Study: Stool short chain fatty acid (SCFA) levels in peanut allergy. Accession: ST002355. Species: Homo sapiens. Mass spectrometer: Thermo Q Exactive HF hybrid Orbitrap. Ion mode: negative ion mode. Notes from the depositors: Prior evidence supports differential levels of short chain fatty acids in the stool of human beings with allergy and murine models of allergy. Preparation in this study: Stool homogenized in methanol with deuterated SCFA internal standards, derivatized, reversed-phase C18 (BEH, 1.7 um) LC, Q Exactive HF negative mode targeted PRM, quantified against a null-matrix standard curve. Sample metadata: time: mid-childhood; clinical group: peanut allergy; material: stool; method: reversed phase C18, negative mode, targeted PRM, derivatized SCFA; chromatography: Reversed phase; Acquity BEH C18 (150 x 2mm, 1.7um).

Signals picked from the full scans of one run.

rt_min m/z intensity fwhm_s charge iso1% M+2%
9.04 229.9939 7.9e3 18 - - -
9.04 212.9978 6.2e3 6 - - -
9.04 221.8423 6.1e3 1 - - -
9.04 333.0547 5.7e3 8 - - -
9.04 346.9976 5.4e3 3 - - -
9.05 208.0724 9.5e3 21 - - -
9.05 251.8223 5.6e3 3 - - -
9.05 375.0289 5.2e3 5 - - -
9.05 288.9368 5.2e3 7 - - -
9.05 337.1873 1.3e4 4 - - -
9.05 436.8775 6.4e3 9 - - -
9.05 181.0091 5.6e3 2 - - -
9.06 261.0167 1.5e4 21 - - -
9.06 228.9084 6.3e3 2 - - -
9.06 269.0256 6.3e3 2 - - -
9.06 380.9996 6.4e3 10 - - -
9.06 257.9191 6.2e3 6 - - -
9.06 254.9171 5.7e3 2 - - -
9.07 192.8900 7.1e3 11 - - -
9.07 443.2194 6.7e3 2 - - -
9.07 320.9039 5.5e3 4 - - -
9.07 208.9840 1.5e4 25 - - -
9.07 411.0102 7.0e3 4 - - -
9.08 253.1083 2.1e4 9 - - -
9.08 299.0267 7.3e3 2 - - -
9.08 429.8600 5.7e3 7 - - -
9.08 235.9901 1.7e4 11 - - -
9.08 189.8885 7.6e3 13 - - -
9.08 322.9976 7.5e3 9 - - -
9.08 343.9064 6.2e3 2 - - -
9.08 408.9925 5.1e3 3 - - -
9.09 170.9867 1.1e4 2 - - -
9.09 294.9988 7.8e3 5 - - -
9.09 310.9965 7.4e3 9 - - -
9.09 207.9838 6.3e3 9 - - -
9.09 471.2427 2.0e4 3 - - -
9.09 345.0323 7.8e3 2 - - -
9.09 249.9639 7.5e3 56 - - -
9.09 314.8743 6.6e3 4 - - -
9.09 250.1450 6.5e3 8 - - -
9.09 249.0192 5.6e3 5 - - -
9.09 421.0129 5.4e3 4 - - -
9.09 186.9983 5.2e3 3 - - -
9.10 212.9979 6.5e3 3 - - -
9.10 253.0306 5.9e3 4 - - -
9.10 443.0165 5.9e3 2 - - -
9.10 151.0392 2.4e4 18 - - -
9.10 308.1566 1.3e4 3 - - -
9.10 395.0151 8.2e3 4 - - -
9.10 339.0284 7.3e3 3 - - -
9.10 242.8747 5.4e3 8 - - -
9.10 281.1375 2.4e4 3 - - -
9.10 283.1345 7.6e3 3 - - -
9.10 352.9882 6.9e3 3 - - -
9.10 184.0075 6.7e3 1 - - -
9.10 229.9010 5.9e3 1 - - -
9.11 427.0413 8.3e3 24 - - -
9.11 481.0133 8.2e3 19 - - -
9.11 230.9088 7.8e3 56 - - -
9.11 345.0181 6.6e3 10 - - -
9.11 355.0037 5.7e3 7 - - -
9.11 370.9955 5.5e3 3 - - -
9.11 284.9969 5.3e3 4 - - -
9.11 332.9978 1.2e4 31 - - -
9.11 207.0247 5.7e3 6 - - -
9.11 495.0292 5.6e3 4 - - -
9.11 183.0067 5.4e3 2 - - -
9.12 174.9972 9.2e3 5 - - -
9.12 265.9108 1.9e4 60 - - -
9.12 303.0276 1.6e4 19 - - -
9.12 442.1487 6.5e3 1 - - -
9.12 301.1300 6.4e3 2 - - -
9.12 286.9124 6.2e3 3 - - -
9.12 226.9006 5.9e3 3 - - -
9.13 311.0165 8.4e3 10 - - -
9.13 230.8998 6.1e3 5 - - -
9.13 277.0116 6.0e3 1 - - -
9.13 251.8222 5.3e3 3 - - -
9.13 367.0402 7.0e3 5 - - -
9.14 222.0519 1.2e4 3 - - -
9.14 230.9889 8.9e3 15 - - -
9.14 324.1760 8.4e3 2 - - -
9.14 317.0431 7.8e3 15 - - -
9.14 344.9792 1.8e4 11 - - -
9.14 212.9106 7.5e3 29 - - -
9.14 207.8774 6.6e3 6 - - -
9.14 318.8752 5.8e3 2 - - -
9.14 477.0384 5.2e3 2 - - -
9.14 195.0055 5.2e3 3 - - -
9.15 381.2036 2.0e4 4 - - -
9.15 415.1377 1.6e4 3 - - -
9.15 411.1852 1.6e4 3 - - -
9.15 443.0962 7.9e3 2 - - -
9.15 411.0103 6.0e3 3 - - -
9.15 287.9129 5.8e3 2 - - -
9.15 153.0160 5.3e3 1 - - -
9.15 374.9902 5.2e3 2 - - -
9.15 242.0138 7.8e3 5 - - -
9.16 333.0382 8.4e3 32 - - -
9.16 374.0142 6.6e3 7 - - -
9.17 267.8482 2.0e4 61 - - -
9.17 237.1011 1.3e4 3 - - -
9.17 312.9730 1.1e4 4 - - -
9.17 219.0084 7.7e3 4 - - -
9.17 343.0226 6.8e3 2 - - -
9.17 346.9975 6.3e3 2 - - -
9.17 201.1128 6.1e3 5 - - -
9.17 352.9881 5.6e3 1 - - -
9.17 247.0199 9.0e3 46 - - -
9.18 282.1097 1.3e4 3 - - -
9.18 334.9926 9.6e3 2 - - -
9.18 154.8976 5.3e3 1 - - -
9.18 201.9058 1.7e4 64 - - -
9.18 326.1880 1.2e4 17 - - -
9.18 209.9186 8.0e3 18 - - -
9.18 418.9967 7.0e3 2 - - -
9.18 329.0433 5.9e3 6 - - -
9.19 339.1099 1.4e4 2 - - -
9.19 454.2101 9.3e3 2 - - -
9.19 158.8923 9.1e3 13 - - -
9.19 238.1109 7.4e3 2 - - -
9.19 235.0034 6.8e3 5 - - -
9.19 288.9956 5.5e3 5 - - -
9.19 202.9933 1.2e4 13 - - -
9.19 295.0212 1.0e4 17 - - -
9.19 153.8677 7.9e3 58 - - -
9.19 174.9977 8.9e3 3 - - -
9.19 267.0263 7.6e3 39 - - -
9.19 376.9863 6.8e3 4 - - -
9.20 392.1832 1.7e4 2 - - -
9.20 298.8876 1.1e4 11 - - -
9.20 296.8905 1.1e4 60 - - -
9.20 243.9470 9.9e3 60 - - -
9.20 345.0382 9.6e3 59 - - -
9.20 226.9006 8.9e3 2 - - -
9.20 322.9775 8.7e3 42 - - -
9.20 184.8953 8.3e3 10 - - -
9.20 180.8124 6.4e3 2 - - -
9.20 355.0035 6.2e3 2 - - -
9.21 216.9927 1.8e4 30 - - -
9.21 417.0008 1.6e4 3 - - -
9.21 255.0063 1.5e4 4 - - -
9.21 285.0369 1.1e4 37 - - -
9.21 393.0198 9.4e3 17 - - -
9.21 354.9838 1.7e4 4 - - -
9.21 446.9064 1.4e4 2 - - -
9.21 403.0216 7.9e3 18 - - -
9.22 283.0014 1.7e4 24 - - -
9.22 265.0108 1.7e4 6 - - -
9.22 331.0025 1.5e4 33 - - -
9.22 396.8916 1.2e4 2 - - -
9.22 452.9234 2.4e4 5 - - -
9.22 399.0100 2.1e4 24 - - -
9.22 171.0068 1.8e4 64 - - -
9.22 229.1653 1.5e4 3 - - -
9.23 300.9919 2.4e4 13 - - -
9.23 235.0201 2.0e4 10 - - -
9.23 237.9246 1.8e4 4 - - -
9.23 277.8769 1.6e4 14 - - -
9.23 181.9758 1.5e4 41 - - -
9.24 289.0079 2.4e4 5 - - -
9.24 457.0646 2.3e4 3 - - -
9.24 487.1786 2.3e4 3 - - -
9.24 335.0137 2.1e4 7 - - -
9.24 308.9164 1.9e4 6 - - -
9.24 327.0850 1.8e4 3 - - -
9.24 367.0202 1.7e4 7 - - -
9.24 287.0153 1.6e4 4 - - -
9.24 463.0228 1.6e4 6 - - -
9.24 332.9971 1.5e4 9 - - -
9.24 283.2182 1.5e4 4 - - -
9.24 219.0084 1.1e4 10 - - -
9.25 389.0774 2.4e4 3 - - -
9.25 292.1633 2.2e4 3 - - -
9.25 384.9945 2.1e4 6 - - -
9.25 354.0785 1.9e4 4 - - -
9.25 319.0225 1.9e4 7 - - -
9.25 230.9860 1.8e4 4 - - -
9.25 285.0006 1.8e4 7 - - -
9.25 236.9957 1.7e4 6 - - -
9.25 294.9535 1.7e4 7 - - -
9.25 215.0135 1.4e4 6 - - -
9.26 362.0905 1.8e4 5 - - -
9.26 165.0186 1.7e4 78 - - -
9.26 176.9597 1.7e4 14 - - -
9.26 347.0337 1.6e4 6 - - -
9.26 439.8888 1.5e4 2 - - -
9.26 203.0133 1.4e4 13 - - -
9.26 152.0344 1.3e4 17 - - -
9.26 239.0146 1.3e4 14 - - -
9.27 235.8611 1.9e4 15 - - -
9.27 299.9193 1.5e4 13 - - -
9.27 200.9191 9.2e3 4 - - -
9.27 268.9857 2.4e4 9 - - -
9.27 287.0325 2.0e4 13 - - -
9.27 420.8416 1.7e4 13 - - -
9.27 264.9346 1.3e4 12 - - -
9.27 240.9286 1.3e4 14 - - -
9.27 442.8944 1.1e4 13 - - -
9.27 194.9054 1.1e4 12 - - -
9.28 263.0121 1.3e4 5 - - -
9.28 174.9963 1.3e4 7 - - -
9.28 237.0155 1.2e4 2 - - -
9.28 175.9680 6.6e3 11 - - -
9.28 208.9840 1.2e4 9 - - -
9.28 363.0089 1.1e4 12 - - -
9.28 261.0166 1.0e4 11 - - -
9.28 166.0138 9.7e3 13 - - -
9.28 159.9810 9.3e3 13 - - -
9.28 178.9931 9.0e3 12 - - -
9.28 395.0149 8.6e3 12 - - -
9.28 343.9063 7.1e3 4 - - -
9.29 195.8104 1.8e4 13 - - -
9.29 241.8921 1.5e4 12 - - -
9.29 237.9247 1.0e4 11 - - -
9.29 311.8337 1.0e4 12 - - -
9.29 230.8998 7.8e3 4 - - -
9.29 335.0539 7.8e3 10 - - -
9.29 300.1033 6.1e3 3 - - -
9.29 189.9206 1.2e4 14 - - -
9.29 288.9958 9.9e3 9 - - -
9.29 180.8122 9.2e3 2 - - -
9.29 292.9870 7.6e3 8 - - -
9.29 215.0134 7.0e3 6 - - -
9.29 329.0069 6.7e3 2 - - -
9.29 269.0255 6.2e3 2 - - -
9.30 223.0974 2.4e4 5 - - -
9.30 289.0319 1.7e4 13 - - -
9.30 334.9927 1.1e4 4 - - -
9.30 234.1581 9.5e3 6 - - -
9.30 259.8561 6.6e3 4 - - -
9.30 379.0039 6.5e3 2 - - -
9.30 282.1097 2.3e4 4 - - -
9.30 299.0163 1.3e4 12 - - -
9.30 311.0163 8.0e3 3 - - -
9.30 411.0103 7.2e3 11 - - -
9.30 427.0414 6.8e3 2 - - -
9.30 165.8936 1.1e4 12 - - -
9.30 302.8992 1.0e4 11 - - -
9.30 343.0226 6.6e3 8 - - -
9.31 170.9865 9.6e3 2 - - -
9.31 187.0182 9.3e3 12 - - -
9.31 171.0655 7.3e3 2 - - -
9.31 212.9978 5.5e3 2 - - -
9.31 387.0103 5.5e3 3 - - -
9.31 392.1832 1.5e4 4 - - -
9.31 237.1011 1.5e4 3 - - -
9.31 306.9824 9.5e3 10 - - -
9.31 425.0260 6.0e3 3 - - -
9.32 262.8514 8.1e3 11 - - -
9.32 238.1109 8.1e3 2 - - -
9.32 308.1254 1.1e4 3 - - -
9.32 221.9026 7.3e3 3 - - -
9.32 318.9823 6.7e3 2 - - -
9.32 158.8923 6.5e3 1 - - -
9.33 207.1023 1.8e4 6 - - -
9.33 459.0479 7.1e3 2 - - -
9.33 342.0077 6.4e3 6 - - -
9.33 184.8948 6.2e3 2 - - -
9.33 249.9638 6.0e3 4 - - -
9.33 410.0941 9.5e3 2 - - -
9.33 226.9178 7.2e3 11 - - -
9.33 301.1299 6.3e3 2 - - -
9.33 286.9125 6.1e3 6 - - -
9.34 180.8990 7.3e3 10 - - -
9.34 217.8537 6.4e3 4 - - -
9.34 168.0295 1.4e4 13 - - -
9.34 219.8452 7.2e3 9 - - -
9.34 218.9632 5.7e3 2 - - -
9.35 326.1880 1.8e4 13 - - -
9.35 235.9897 1.7e4 8 - - -
9.35 209.9186 8.1e3 8 - - -
9.35 187.9413 7.9e3 9 - - -
9.35 345.0181 6.2e3 3 - - -
9.35 333.0547 5.4e3 2 - - -
9.35 229.9009 6.5e3 2 - - -
9.35 352.9882 6.3e3 7 - - -
9.35 170.8325 1.5e4 12 - - -
9.35 259.8163 1.3e4 12 - - -
9.35 356.8309 8.0e3 12 - - -
9.35 242.8748 6.8e3 8 - - -
9.35 208.0724 6.8e3 8 - - -
9.36 329.8387 1.2e4 12 - - -
9.36 225.1495 1.1e4 6 - - -
9.36 263.0152 8.1e3 2 - - -
9.36 248.0799 6.4e3 3 - - -
9.36 447.0279 6.1e3 3 - - -
9.36 321.1570 1.2e4 3 - - -
9.36 275.9063 7.2e3 2 - - -
9.36 359.9985 6.5e3 5 - - -
9.36 222.8990 5.4e3 3 - - -
9.37 327.9741 9.5e3 13 - - -
9.37 311.0166 5.9e3 2 - - -
9.37 451.0029 5.7e3 2 - - -
9.37 403.8786 5.7e3 3 - - -
9.37 272.9970 8.7e3 7 - - -
9.37 379.0039 7.5e3 8 - - -
9.37 302.9912 6.8e3 4 - - -
9.37 362.9414 6.3e3 6 - - -
9.37 250.1449 6.2e3 5 - - -
9.37 322.9976 6.0e3 1 - - -
9.37 173.0812 5.7e3 8 - - -
9.37 201.1128 5.2e3 3 - - -
9.38 287.0164 1.4e4 10 - - -
9.38 168.9910 7.1e3 4 - - -
9.38 249.0191 6.1e3 4 - - -
9.38 327.9921 5.4e3 4 - - -
9.38 367.0564 1.6e4 2 - - -
9.38 403.0016 6.7e3 6 - - -
9.38 230.8999 5.6e3 3 - - -
9.38 350.9887 5.3e3 4 - - -
9.38 383.0517 5.2e3 3 - - -
9.38 394.0756 1.5e4 2 - - -
9.38 377.0855 1.5e4 3 - - -
9.38 184.8950 5.4e3 3 - - -
9.38 183.0068 5.2e3 1 - - -
9.39 172.8295 9.5e3 10 - - -
9.39 158.8923 6.9e3 3 - - -
9.39 249.9639 6.8e3 2 - - -
9.39 307.8908 6.6e3 10 - - -
9.39 208.0612 5.9e3 5 - - -
9.39 251.0313 5.9e3 4 - - -
9.40 343.9063 7.7e3 4 - - -
9.40 192.8900 7.5e3 4 - - -
9.40 186.9982 5.4e3 3 - - -
9.40 221.9027 7.5e3 4 - - -
9.40 153.8677 6.8e3 4 - - -
9.40 196.8849 6.4e3 3 - - -
9.41 305.0031 6.3e3 4 - - -
9.41 327.0049 5.9e3 3 - - -
9.41 285.0168 1.3e4 12 - - -
9.41 417.1169 1.1e4 2 - - -
9.41 174.9140 7.9e3 8 - - -
9.41 477.0382 6.1e3 5 - - -
9.41 248.0799 6.0e3 2 - - -
9.41 365.0444 5.6e3 2 - - -
9.42 173.8285 1.9e4 10 - - -
9.42 471.2427 1.7e4 3 - - -
9.42 261.0003 8.7e3 9 - - -
9.42 408.9923 7.2e3 6 - - -
9.42 343.0024 6.5e3 2 - - -
9.42 174.9979 6.5e3 7 - - -
9.42 171.0655 6.5e3 4 - - -
9.42 219.8624 5.9e3 4 - - -
9.42 333.8986 5.9e3 8 - - -
9.42 307.8751 5.6e3 2 - - -
9.43 329.0070 7.3e3 6 - - -
9.43 267.8482 1.7e4 13 - - -
9.43 168.8355 1.1e4 12 - - -
9.43 170.9866 1.0e4 2 - - -
9.43 233.9467 7.8e3 5 - - -
9.43 245.0045 6.3e3 3 - - -
9.43 250.1450 6.0e3 1 - - -
9.43 234.1581 5.9e3 3 - - -
9.44 363.0952 7.9e3 1 - - -
9.44 301.9185 1.2e4 13 - - -
9.44 368.0867 7.2e3 2 - - -
9.44 227.9666 7.0e3 7 - - -
9.44 318.8751 5.8e3 5 - - -
9.45 193.9262 7.6e3 10 - - -
9.45 292.9868 6.6e3 2 - - -
9.45 281.0257 6.5e3 5 - - -
9.45 207.8775 6.3e3 6 - - -
9.46 265.9108 2.0e4 13 - - -
9.46 344.9793 9.8e3 11 - - -
9.46 164.9281 9.6e3 2 - - -
9.46 222.9110 8.5e3 2 - - -
9.46 230.9088 8.4e3 11 - - -
9.46 262.9954 8.0e3 2 - - -
9.46 345.0181 5.9e3 3 - - -
9.46 406.9966 5.9e3 2 - - -
9.46 314.8742 5.8e3 4 - - -
9.46 227.1287 1.4e4 3 - - -
9.46 250.8875 1.3e4 11 - - -
9.46 321.0380 1.0e4 11 - - -
9.46 160.8412 8.5e3 11 - - -
9.46 164.8947 8.4e3 10 - - -
9.46 173.1176 7.5e3 2 - - -
9.46 219.0083 7.7e3 4 - - -
9.46 161.9128 7.6e3 8 - - -
9.47 361.8727 1.2e4 13 - - -
9.47 184.8892 1.2e4 13 - - -
9.47 219.9499 6.9e3 3 - - -
9.48 374.9069 1.8e4 104 - - -
9.48 300.9024 1.6e4 14 - - -
9.48 207.0047 1.3e4 2 - - -
9.48 419.0329 1.2e4 3 - - -
9.48 399.0263 9.6e3 4 - - -
9.48 152.0456 1.9e4 5 - - -
9.48 369.0192 1.8e4 3 - - -
9.48 305.0070 1.5e4 13 - - -
9.48 180.8126 9.3e3 2 - - -
9.48 333.0382 9.1e3 12 - - -
9.49 433.0120 2.1e4 2 - - -
9.49 235.9916 2.0e4 3 - - -
9.49 178.0503 1.4e4 14 - - -
9.50 385.1225 2.4e4 2 - - -
9.50 283.0212 2.2e4 6 - - -
9.50 286.1256 2.1e4 4 - - -
9.50 481.0131 2.1e4 1 - - -
